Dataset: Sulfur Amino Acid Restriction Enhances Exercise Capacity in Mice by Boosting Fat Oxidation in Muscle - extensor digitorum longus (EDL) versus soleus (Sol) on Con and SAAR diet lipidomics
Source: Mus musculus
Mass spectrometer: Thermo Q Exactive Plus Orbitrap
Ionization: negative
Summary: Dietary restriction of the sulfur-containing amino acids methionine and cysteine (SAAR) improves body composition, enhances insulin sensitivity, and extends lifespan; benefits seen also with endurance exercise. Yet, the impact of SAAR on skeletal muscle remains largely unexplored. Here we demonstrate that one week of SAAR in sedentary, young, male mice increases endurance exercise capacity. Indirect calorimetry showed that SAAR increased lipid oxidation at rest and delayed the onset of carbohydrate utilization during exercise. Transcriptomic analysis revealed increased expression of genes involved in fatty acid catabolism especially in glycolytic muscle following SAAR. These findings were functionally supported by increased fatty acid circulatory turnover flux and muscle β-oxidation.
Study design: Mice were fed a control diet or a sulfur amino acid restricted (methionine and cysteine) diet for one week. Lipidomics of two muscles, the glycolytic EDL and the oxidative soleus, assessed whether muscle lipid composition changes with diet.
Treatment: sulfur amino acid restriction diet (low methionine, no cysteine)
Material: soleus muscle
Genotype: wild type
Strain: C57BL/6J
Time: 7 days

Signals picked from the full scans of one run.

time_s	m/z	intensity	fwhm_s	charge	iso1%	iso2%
804	696.634	1.6e5	39	-	-	-
804	585.503	1.3e5	8	-	-	-
805	787.594	1.1e6	11	1	52	16
805	826.561	6.0e5	13	1	61	66
805	762.634	5.0e5	13	-	-	-
805	891.549	3.9e5	13	1	56	-
805	611.453	1.8e5	8	-	-	-
805	566.560	1.6e5	7	-	-	-
805	834.563	1.5e5	6	-	-	-
805	733.565	1.5e5	29	-	-	-
805	815.649	1.5e5	14	-	-	-
806	874.561	9.4e5	13	1	70	-
806	749.533	6.5e5	10	-	-	-
806	677.609	4.0e5	18	1	54	-
806	535.436	3.4e5	10	1	39	-
806	787.656	2.9e5	49	1	56	-
806	725.640	2.8e5	14	-	-	-
806	776.622	2.2e5	15	-	-	-
806	822.566	1.8e5	14	-	-	-
806	817.630	1.7e5	15	-	-	-
806	774.643	1.5e5	26	-	-	-
806	831.645	1.3e5	11	-	-	-
806	537.488	1.3e5	21	-	-	-
806	758.615	1.3e5	18	3	69	-
808	565.556	2.7e5	13	-	-	-
808	615.442	2.5e5	15	-	-	-
808	489.395	2.3e5	10	-	-	-
808	789.634	2.0e5	14	-	-	-
808	803.614	1.7e5	26	-	-	-
808	223.028	1.7e5	26	-	-	-
808	955.843	1.5e5	13	1	68	-
808	983.877	1.3e5	19	1	99	-
808	802.638	1.2e5	24	-	-	-
809	745.609	8.7e5	13	-	-	-
809	522.358	6.8e5	10	1	48	-
809	765.607	5.5e5	22	-	-	-
809	923.581	2.0e5	12	-	-	-
809	503.265	1.7e5	12	-	-	-
811	220.147	1.0e6	12	1	14	-
811	813.597	6.2e5	18	1	51	14
811	449.254	3.7e5	11	1	37	-
811	414.374	3.5e5	10	-	-	-
811	578.137	3.2e5	8	-	-	-
811	721.642	2.4e5	17	-	-	-
811	601.426	2.3e5	11	1	48	-
811	395.244	2.2e5	35	-	-	-
811	580.134	2.1e5	7	-	-	-
811	365.267	2.0e5	25	-	-	-
811	593.515	2.0e5	11	-	-	-
811	693.603	1.8e5	33	1	65	-
811	579.393	1.8e5	36	-	-	-
811	742.990	1.5e5	8	-	-	-
811	305.179	1.5e5	7	-	-	-
811	751.646	1.3e5	32	-	-	-
812	655.421	6.5e5	24	-	-	-
812	822.529	5.6e5	11	1	45	-
812	593.551	5.2e5	11	1	44	-
812	662.328	3.5e5	8	-	-	-
812	698.309	3.0e5	10	-	-	-
812	791.253	2.5e5	11	-	-	-
812	794.536	2.3e5	11	1	40	-
812	438.078	2.2e5	10	-	-	-
812	737.674	2.0e5	8	-	-	-
812	793.625	1.9e5	17	-	-	-
812	440.075	1.7e5	6	-	-	-
812	536.512	1.6e5	18	-	-	-
812	492.325	1.6e5	8	-	-	-
812	633.583	1.5e5	31	-	-	-
813	639.442	6.0e5	15	1	50	-
813	718.613	5.6e5	58	-	-	-
813	716.526	4.9e5	13	-	-	-
813	662.477	4.4e5	8	1	41	-
813	802.537	4.0e5	7	-	-	-
813	922.578	3.9e5	12	-	-	-
813	711.542	1.7e5	22	-	-	-
813	519.404	1.4e5	10	-	-	-
813	944.602	1.4e5	10	-	-	-
815	775.550	1.1e6	10	-	-	-
815	766.515	1.0e6	11	1	51	-
815	776.549	9.3e5	11	1	37	-
815	716.522	6.1e5	13	1	39	-
815	383.353	4.6e5	18	1	34	-
815	739.586	4.6e5	72	-	-	-
815	451.415	3.4e5	11	-	-	-
815	789.859	3.3e5	11	-	-	-
815	453.395	3.1e5	13	1	27	-
815	791.282	2.9e5	11	-	-	-
815	786.303	2.0e5	8	-	-	-
815	668.655	1.3e5	6	-	-	-
816	938.591	8.9e5	11	1	66	23
816	627.443	5.6e5	14	1	47	-
816	758.580	4.1e5	10	-	-	-
816	793.534	3.7e5	14	-	-	-
816	924.574	2.1e5	8	1	47	-
816	896.541	1.8e5	7	-	-	-
818	686.309	1.2e6	10	1	36	43
818	828.576	1.1e6	11	1	54	16
818	703.299	1.1e6	8	1	33	-
818	676.280	9.2e5	8	1	28	27
818	748.492	8.8e5	10	1	44	13
818	312.291	5.4e5	10	1	25	-
818	757.647	4.4e5	25	1	45	-
818	516.288	3.5e5	10	-	-	-
818	640.304	3.4e5	10	1	29	-
818	656.424	2.9e5	21	-	-	-
818	476.276	2.3e5	10	-	-	-
818	496.282	1.9e5	8	-	-	-
818	846.565	1.7e5	21	-	-	-
818	886.606	1.5e5	8	1	85	-
819	718.482	8.8e5	10	1	42	-
819	852.576	8.8e5	12	1	53	-
819	709.431	6.1e5	11	1	55	-
819	810.543	4.7e5	12	1	61	-
819	699.739	3.0e5	8	-	-	-
819	744.592	2.8e5	6	-	-	-
819	733.601	2.5e5	11	-	-	-
819	661.506	1.7e5	7	-	-	-
820	563.541	8.8e5	10	1	42	-
820	768.496	7.3e5	15	1	54	-
820	439.379	5.5e5	8	1	24	-
820	840.620	4.9e5	7	1	30	-
820	649.614	4.4e5	14	1	46	-
820	284.259	4.1e5	8	-	-	-
820	707.620	3.0e5	22	1	53	-
820	880.607	2.6e5	13	1	52	-
820	786.819	2.5e5	12	-	-	-
820	950.516	1.9e5	6	-	-	-
820	886.503	1.9e5	10	-	-	-
820	857.596	1.9e5	10	1	56	-
820	848.582	1.5e5	10	-	-	-
822	834.531	8.5e5	8	1	67	-
822	407.389	7.0e5	10	1	32	-
822	861.591	5.9e5	14	-	-	-
822	892.597	5.7e5	10	-	-	-
822	734.311	3.9e5	11	1	39	-
822	849.502	3.7e5	6	-	-	-
822	805.608	2.2e5	8	1	64	-
822	844.468	1.7e5	6	-	-	-
822	694.483	1.6e5	11	-	-	-
822	752.580	1.5e5	17	-	-	-
822	965.760	1.4e5	13	-	-	-
822	686.569	1.3e5	15	-	-	-
822	309.101	1.3e5	17	-	-	-
823	532.379	5.6e5	10	1	41	-
823	899.581	2.3e5	14	-	-	-
823	426.338	2.3e5	7	-	-	-
823	403.321	2.1e5	7	-	-	-
823	741.518	1.6e5	7	-	-	-
823	708.249	1.5e5	6	-	-	-
823	800.583	1.3e5	6	-	-	-
825	787.215	4.6e5	14	-	-	-
825	326.270	2.5e5	8	-	-	-
825	568.495	2.2e5	10	-	-	-
825	748.550	1.8e5	8	-	-	-
825	509.294	1.6e5	10	-	-	-
825	952.582	1.5e5	7	-	-	-
825	793.626	1.3e5	6	-	-	-
826	679.625	6.3e5	22	1	47	-
826	533.421	4.2e5	8	1	37	-
826	467.447	2.2e5	25	-	-	-
826	446.327	1.8e5	7	-	-	-
826	559.437	1.7e5	10	-	-	-
827	522.358	8.6e5	10	1	42	-
827	971.623	1.3e5	8	1	89	-
829	291.989	2.9e5	12	-	-	-
829	637.541	1.7e5	15	-	-	-
829	551.504	1.3e5	25	-	-	-
830	863.744	7.3e5	14	-	-	-
830	863.791	5.5e5	11	-	-	-
830	894.583	1.8e5	7	-	-	-
830	735.650	1.6e5	10	-	-	-
830	742.482	1.4e5	12	-	-	-
830	880.569	1.4e5	10	-	-	-
830	763.641	1.4e5	11	-	-	-
830	587.394	1.2e5	8	-	-	-
831	292.025	6.7e5	12	-	-	-
831	843.538	3.2e5	15	-	-	-
831	817.319	3.1e5	15	-	-	-
831	659.598	1.7e5	10	-	-	-
831	755.651	1.2e5	7	-	-	-
833	341.269	4.3e5	11	-	-	-
833	249.149	1.7e5	14	-	-	-
833	479.447	1.7e5	15	-	-	-
834	762.635	5.8e5	12	-	-	-
834	593.442	3.4e5	14	1	46	-
834	683.596	2.2e5	15	1	66	-
834	535.400	1.7e5	7	-	-	-
836	709.647	6.5e5	11	1	56	-
836	607.566	5.4e5	15	1	56	-
836	922.578	4.1e5	8	1	48	-
836	651.594	1.9e5	21	-	-	-
836	509.457	1.3e5	8	-	-	-
836	563.505	1.3e5	17	-	-	-
837	395.389	9.9e5	51	1	32	-
837	775.619	8.3e5	7	-	-	-
837	220.147	8.0e5	12	-	-	-
837	751.696	7.7e5	18	1	54	-
837	365.267	7.6e5	6	-	-	-
837	789.636	6.8e5	11	1	64	-
837	983.874	6.6e5	10	1	83	-
